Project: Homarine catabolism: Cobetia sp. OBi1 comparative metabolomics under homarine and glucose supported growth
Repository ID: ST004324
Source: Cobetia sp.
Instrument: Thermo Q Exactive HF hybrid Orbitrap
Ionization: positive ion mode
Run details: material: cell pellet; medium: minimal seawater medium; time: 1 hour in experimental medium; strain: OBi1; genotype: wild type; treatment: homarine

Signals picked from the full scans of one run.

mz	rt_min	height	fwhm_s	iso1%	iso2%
67.644	4.58	1.3e4	23	-	-
165.114	4.58	1.2e4	36	-	-
245.096	4.58	1.2e4	32	-	-
218.211	4.58	1.1e4	23	-	-
180.102	4.58	1.0e4	36	-	-
126.103	4.58	1.0e4	8	-	-
408.368	4.58	1.0e4	10	-	-
377.063	4.58	9.8e3	9	-	-
85.040	4.58	9.2e3	32	-	-
90.055	4.58	8.1e3	7	-	-
139.086	4.58	8.1e3	20	-	-
97.031	4.58	8.0e3	7	-	-
126.128	4.58	7.7e3	7	-	-
226.054	4.58	7.6e3	8	-	-
106.053	4.60	5.3e4	301	-	-
269.248	4.60	2.4e4	28	-	-
266.967	4.60	2.3e4	28	-	-
372.078	4.60	2.1e4	22	-	-
273.253	4.60	1.6e4	35	-	-
262.012	4.60	1.5e4	18	-	-
394.353	4.60	1.2e4	35	-	-
195.088	4.60	1.1e4	7	-	-
315.301	4.60	1.1e4	14	-	-
332.186	4.60	1.1e4	91	-	-
95.050	4.60	1.0e4	64	-	-
268.426	4.60	9.9e3	14	-	-
152.107	4.60	7.8e3	7	-	-
91.030	4.62	6.2e4	309	-	-
564.145	4.62	1.9e4	21	-	-
288.253	4.62	1.5e4	37	-	-
213.094	4.62	1.0e4	9	-	-
271.094	4.62	9.2e3	17	-	-
115.076	4.62	9.1e3	9	-	-
109.076	4.63	2.4e4	211	-	-
94.053	4.63	1.6e4	133	-	-
681.483	4.63	1.3e4	76	-	-
271.920	4.63	1.2e4	15	-	-
121.076	4.63	1.0e4	21	-	-
208.169	4.65	1.4e4	38	-	-
171.138	4.65	1.3e4	119	-	-
